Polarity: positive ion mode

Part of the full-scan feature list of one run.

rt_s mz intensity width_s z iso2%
42 146.164 2.6e2 5 1 -
43 128.019 1.8e2 5 - -
43 151.036 1.5e2 4 - -
43 110.001 7.7e2 3 - -
43 223.986 4.8e2 3 - -
43 200.969 3.5e2 4 - -
43 198.938 3.2e2 4 1 -
43 111.010 2.9e2 5 - -
43 182.961 2.9e2 4 - -
43 112.007 2.7e2 4 1 -
43 640.860 1.9e2 3 1 -
43 225.985 1.8e2 4 1 -
43 125.986 1.6e2 4 - -
43 114.988 1.6e2 4 - -
44 224.990 1.5e2 4 - -
45 131.126 4.5e2 6 - -
46 320.860 6.1e2 2 - -
46 209.008 3.4e2 2 - -
47 290.840 3.0e3 3 - -
47 542.713 1.2e3 3 - -
47 292.842 9.9e2 3 - -
47 458.755 9.2e2 3 - -
47 632.629 7.7e2 2 - -
47 716.585 7.5e2 2 - -
47 544.712 7.0e2 4 - -
47 718.586 5.6e2 2 - -
47 634.628 5.0e2 3 - -
47 464.716 5.0e2 2 - -
47 548.672 4.9e2 2 - -
47 296.801 4.8e2 2 - -
47 802.545 4.4e2 2 - -
47 710.627 3.0e2 3 - -
47 466.715 2.9e2 2 - -
47 550.671 2.9e2 2 - -
47 724.550 2.2e2 2 - -
47 374.799 1.9e2 3 - -
47 1222.340 1.8e2 2 - -
47 962.491 1.6e2 2 - -
47 291.848 1.4e2 3 - -
48 206.878 1.7e3 2 - -
48 122.922 1.1e3 3 - -
48 208.883 6.1e2 3 - -
48 124.923 2.3e2 3 - -
48 878.537 2.3e2 2 - -
48 418.942 3.1e2 3 - -
49 208.971 8.6e2 3 - -
49 112.896 4.8e2 2 - -
49 253.027 2.8e2 2 - -
49 213.072 1.0e3 2 - -
50 185.030 1.6e3 2 - -
50 176.121 3.7e2 2 - -
50 147.072 7.5e2 4 - -
50 139.916 1.8e2 2 - -
51 130.042 7.3e2 3 - -
51 104.100 6.5e2 4 - -
52 148.059 4.0e2 4 - -
52 214.058 2.4e2 3 - -
52 219.024 3.2e2 4 - -
52 159.076 2.4e2 3 - -
53 455.105 2.8e2 3 1 -
54 353.075 2.2e2 2 - -
55 516.992 2.6e2 4 - -
55 859.090 1.9e2 2 - -
55 458.173 6.0e2 2 - -
55 1065.269 3.3e2 3 - -
55 117.073 2.0e2 2 - -
56 244.085 1.2e3 2 - -
56 382.072 6.6e2 4 - -
56 723.168 6.3e2 2 1 -
56 383.072 5.3e2 3 - -
56 490.164 4.6e2 2 - -
56 543.112 4.1e2 3 1 -
56 783.189 3.2e2 2 - -
56 586.190 2.9e2 2 - -
56 127.039 2.5e2 3 - -
56 489.178 2.3e2 2 - -
56 279.042 2.2e2 2 - -
56 343.118 1.7e2 2 - -
56 145.050 1.7e2 3 - -
56 441.088 1.5e2 2 - -
56 476.153 1.5e2 3 - -
56 382.073 7.3e2 4 - -
56 664.094 4.3e2 3 - -
56 786.060 2.2e2 6 1 43
56 739.125 1.5e2 3 - -
57 263.012 3.2e2 8 - -
57 348.044 5.8e2 7 - -
58 104.105 2.5e2 8 1 -
58 808.051 1.6e2 4 1 42
58 465.950 3.4e2 5 - -
78 118.085 2.3e2 3 - -
87 309.090 5.8e2 8 - -
87 179.047 3.2e2 8 - -
87 1004.180 2.0e2 5 1 40
88 308.072 2.1e3 6 - -
88 310.086 4.1e2 8 - -
89 482.092 1.6e2 9 - -
97 118.032 1.9e2 9 - -
99 348.044 1.7e2 13 - -
99 148.042 2.7e2 10 1 -
99 443.959 1.8e2 14 1 42
100 130.037 2.5e2 9 - -
100 292.080 1.6e2 15 - -
110 332.124 8.6e2 2 1 -
110 141.958 1.6e2 23 - -
113 307.072 4.7e2 3 2 -
113 613.139 2.4e2 3 1 17
113 484.101 1.7e2 4 - -
113 182.080 1.6e2 4 - -
113 308.077 1.5e2 4 - -
118 265.081 2.1e2 3 - -
118 132.100 2.6e2 3 - -
120 121.062 4.0e2 4 - -
120 473.198 2.5e2 4 - -
124 132.100 3.2e2 3 1 -
126 345.123 1.5e2 2 - -
127 158.961 1.5e2 29 - -
128 113.964 1.7e2 28 - -
130 180.087 1.8e2 3 - -
132 348.015 1.7e2 4 - -
133 960.208 1.9e2 3 1 -
134 294.094 2.0e3 4 1 8
134 667.127 1.8e3 4 1 22
134 132.041 1.7e3 4 - -
134 374.048 6.5e2 4 1 15
134 747.080 4.8e2 4 1 -
134 1040.159 3.5e2 4 1 35
134 133.052 2.5e2 5 - -
134 134.046 2.2e2 4 1 -
134 132.329 1.9e2 3 - -
134 721.042 1.5e2 5 - -
134 689.076 1.4e2 5 1 -
134 1094.078 3.7e2 4 1 58
134 1040.166 3.1e2 5 1 39
135 721.047 1.5e2 6 - -
135 315.994 2.0e2 5 - -
135 691.080 1.7e2 6 - -
136 427.966 2.4e2 7 - -
136 347.005 2.3e2 7 - -
138 538.109 7.6e2 3 1 12
141 146.060 2.1e2 3 - -
145 164.069 3.1e2 3 - -
145 552.156 2.4e2 3 1 -
145 192.064 1.9e2 3 - -
145 211.078 1.6e2 3 - -
153 240.047 2.7e2 3 - -
153 167.091 1.5e2 2 - -
154 120.077 5.6e2 3 1 -
158 370.999 1.8e2 3 - -
158 158.080 1.4e2 3 - -
158 369.990 2.3e2 3 - -
164 125.023 1.6e2 3 - -
169 400.136 2.1e2 3 1 -
169 534.008 1.6e2 2 1 28
169 238.089 2.3e2 3 - -
169 188.108 2.2e2 3 1 -
174 192.140 2.8e2 3 - -
175 146.062 3.5e2 3 1 -
175 361.020 2.3e2 3 - -
175 308.110 1.4e2 3 - -
184 324.086 1.5e2 3 - -
184 180.050 2.1e2 2 - -
184 342.096 2.1e2 2 - -
184 475.966 2.0e2 3 - -
184 395.006 1.9e2 3 1 -
184 446.007 1.4e2 3 1 -
187 392.140 2.5e2 3 1 10
193 191.032 1.8e2 3 - -
193 188.067 4.7e2 2 1 -
193 205.095 2.3e2 2 1 -
198 113.964 1.7e2 63 - -
200 502.974 3.1e2 4 1 39
200 422.012 1.9e2 3 1 -
200 414.149 1.2e3 3 1 14
200 252.103 1.0e3 3 1 -
200 207.054 1.0e3 3 - -
200 369.101 7.6e2 3 1 9
200 862.187 4.2e2 3 - -
200 130.063 4.1e2 4 1 -
200 817.141 2.4e2 3 - -
200 498.153 2.0e2 2 - -
200 548.021 1.9e2 4 - -
200 208.062 1.9e2 4 - -
200 494.105 1.4e2 2 - -
201 202.123 4.2e2 3 - -
205 225.074 1.9e2 3 - -
205 440.028 1.6e2 4 - -
209 249.084 2.6e2 3 - -
213 279.130 1.4e2 2 - -
216 158.961 2.0e2 27 1 -
216 277.162 2.0e2 3 - -
220 369.111 1.6e2 3 - -
223 773.188 1.6e2 4 - -
223 773.182 2.0e2 4 - -
224 741.197 9.6e2 3 1 13
224 595.145 2.2e2 3 1 -
224 194.065 1.7e2 3 - -
224 433.099 1.5e2 3 1 -
224 364.115 1.8e2 2 - -
229 665.094 4.2e2 3 1 -
229 440.029 3.8e2 4 - -
229 826.134 2.5e2 3 - -
229 664.087 5.5e2 3 - -
229 208.070 4.4e2 3 - -
229 607.121 4.3e2 3 2 -
229 635.132 4.2e2 3 1 12
229 827.139 3.8e2 3 1 -
229 404.144 3.4e2 3 1 -
229 790.247 3.4e2 3 1 -
229 441.034 3.1e2 3 1 9
229 795.204 3.0e2 2 1 -
229 387.118 2.7e2 3 1 -
229 226.079 2.6e2 3 - -
229 800.173 2.3e2 3 2 -
229 224.066 2.1e2 3 - -
229 425.073 1.9e2 3 - -
229 411.074 1.6e2 5 1 -
229 409.101 1.5e2 3 - -
229 673.098 1.5e2 2 - -
229 175.038 1.4e2 3 - -
230 386.111 3.4e2 4 - -
230 411.079 1.9e2 4 1 -
231 919.082 2.3e2 2 - -
231 399.111 7.9e2 3 - -
231 237.065 5.9e2 3 - -
232 160.074 3.7e2 3 1 -
232 532.982 2.2e2 4 - -
237 411.081 1.6e2 3 - -
238 757.191 2.0e3 3 1 12
238 207.059 8.3e2 4 - -
238 404.142 6.1e2 4 1 -
238 225.073 5.5e2 3 1 -
238 440.027 3.0e2 3 - -
238 441.036 2.2e2 3 - -
238 425.073 1.8e2 3 - -
238 795.199 1.6e2 2 1 -
238 208.068 1.5e2 3 - -
238 386.111 1.5e2 3 1 -
241 207.136 3.2e2 3 1 -
249 1343.301 2.3e2 4 1 28
255 595.144 9.0e2 4 1 -
260 236.178 5.2e2 3 - -
260 235.553 1.5e2 2 - -
266 237.066 4.4e2 3 - -
266 130.065 1.5e2 3 - -
267 399.111 4.3e2 4 1 -
267 160.075 4.0e2 5 1 -
267 799.310 1.9e2 3 1 13
276 579.151 1.4e3 4 1 8
276 433.099 7.0e2 4 1 7
287 441.125 1.8e2 4 - -
292 207.049 1.6e3 3 - -
292 1075.123 9.7e2 4 1 34
292 340.069 7.6e2 5 - -
292 735.059 7.2e2 4 1 32
292 208.070 5.6e2 4 1 -
292 1415.188 4.9e2 3 1 42
292 341.078 4.4e2 3 1 -
292 1045.161 4.1e2 3 1 17
292 1074.118 3.8e2 4 - -
292 698.168 3.7e2 4 1 -
292 705.100 2.9e2 4 - -
292 734.055 2.9e2 4 - -
292 225.074 2.8e2 4 - -
292 358.105 2.8e2 3 1 -
292 207.479 2.4e2 3 - -
292 703.121 2.2e2 3 1 -
292 392.030 1.7e2 5 - -
293 647.101 1.4e3 4 1 11
293 207.413 3.3e2 3 - -
293 323.069 2.9e2 4 1 -
293 175.037 2.5e2 3 1 -
293 679.126 1.6e2 4 - -
293 517.118 1.5e2 4 - -
293 325.049 2.2e2 9 - -
294 813.123 4.2e2 3 1 37
294 436.168 7.6e2 4 - -
294 239.087 4.9e2 4 - -
294 441.124 3.7e2 4 1 -
294 450.185 1.8e2 4 1 9
294 257.100 1.6e2 3 - -
294 464.202 1.5e2 4 1 -
297 175.038 1.4e2 4 - -
297 735.058 6.0e2 4 - -
297 734.054 3.9e2 4 - -
297 394.997 3.0e2 5 - -
297 705.099 3.0e2 4 1 -
298 207.055 1.3e3 4 - -
298 358.104 5.6e2 4 1 -
298 435.013 3.8e2 4 - -
298 341.077 2.6e2 4 1 -
298 436.018 1.9e2 9 1 -
312 222.095 2.9e2 5 1 10
312 384.143 1.6e2 4 - -
312 437.052 1.5e2 4 1 -
325 575.156 1.2e3 5 1 10
325 592.159 1.5e2 6 1 -
341 575.156 1.5e2 7 1 -
343 369.108 5.9e2 6 1 5
354 236.110 4.7e2 7 1 11
354 398.156 2.7e2 7 1 17
354 451.066 2.3e2 6 - -
354 532.028 1.8e2 7 1 44
380 543.190 1.6e2 7 1 -
441 158.961 3.0e2 364 - -
535 387.165 1.8e3 15 1 8
535 418.211 3.4e2 33 1 -
535 105.069 2.5e2 9 - -
535 432.226 1.6e2 22 1 -
535 121.064 1.5e2 12 - -
536 404.195 4.8e2 6 1 -
536 790.350 2.9e2 5 1 20
536 474.233 1.9e2 11 1 -
536 267.120 1.6e2 11 1 -
536 474.237 1.7e2 13 1 -
738 484.369 1.4e2 29 - -
743 297.078 1.7e2 36 - -
746 371.093 1.4e2 28 1 -
837 297.077 3.9e2 18 1 -
838 463.117 3.7e2 19 - -
838 494.159 2.7e2 19 1 -
840 223.062 2.6e2 19 1 -
840 485.099 1.7e2 19 - -
840 371.092 5.0e2 19 - -
841 464.119 2.0e2 11 - -
842 445.107 7.2e2 18 1 32
842 372.094 2.1e2 19 - -
842 429.078 1.5e2 15 1 -
846 658.488 1.5e2 45 - -
846 464.120 1.7e2 6 - -
848 570.440 1.5e2 35 - -
850 464.114 1.5e2 3 - -
888 283.277 1.4e2 15 - -
896 282.272 5.8e2 15 - -
896 492.439 1.5e2 26 - -
904 522.485 1.4e2 15 - -
904 492.441 1.8e2 13 - -
906 621.250 2.2e2 11 1 12
906 452.402 1.4e2 23 - -
906 466.422 1.7e2 57 - -
906 570.447 1.4e2 22 - -
909 480.439 2.1e2 77 1 -
911 468.435 1.8e2 28 1 -
911 143.961 1.7e2 65 - -
911 504.439 1.4e2 38 - -
912 546.489 1.5e2 4 - -
912 100.508 2.8e2 51 - -
912 182.963 1.6e2 48 - -
913 466.416 1.7e2 5 - -
913 112.015 5.4e2 60 - -
913 506.455 2.2e2 85 1 -
914 482.451 2.2e2 29 - -
914 528.413 1.5e2 5 - -
916 141.984 1.5e2 47 - -
917 554.158 1.3e3 9 1 -
917 568.173 8.0e2 9 1 41
917 519.123 6.2e2 9 - -
917 139.988 3.1e2 60 - -
917 557.162 2.2e2 6 - -
917 223.062 2.2e2 9 - -
917 355.063 2.1e2 8 1 -
917 575.089 1.7e2 8 1 -
918 371.087 2.1e3 8 - -
918 372.092 9.2e2 9 - -
918 559.116 4.3e2 9 1 40
918 537.133 4.1e2 9 1 40
918 521.124 2.4e2 8 1 19
918 373.091 6.4e2 9 1 13
918 570.457 1.7e2 29 - -
919 468.438 1.8e2 5 - -
919 111.015 9.4e2 133 - -
919 556.157 5.1e2 9 - -
919 111.521 2.1e2 50 - -
920 520.126 3.3e2 9 - -
922 140.995 1.5e2 72 - -
922 482.447 2.4e2 10 - -
922 566.542 1.4e2 26 - -
923 496.467 2.6e2 71 - -
923 494.455 2.5e2 86 - -
925 184.984 2.8e2 77 - -
925 454.394 1.7e2 4 - -
926 452.402 1.4e2 4 - -
927 512.498 1.7e2 17 - -
927 614.490 1.6e2 6 - -
927 572.469 1.8e2 4 - -
927 566.537 1.5e2 4 - -
928 520.470 2.6e2 52 - -
929 508.470 2.7e2 84 - -
929 492.440 1.7e2 18 - -
931 440.348 1.5e2 35 - -
933 482.455 2.0e2 3 - -
933 466.422 1.5e2 12 - -
934 512.500 1.7e2 26 - -
935 600.502 1.5e2 6 - -
936 454.391 1.8e2 5 - -
936 586.507 1.5e2 13 - -
936 498.485 1.6e2 40 - -
939 518.455 1.7e2 49 - -
939 338.335 1.5e2 14 1 -
940 534.484 2.6e2 91 - -
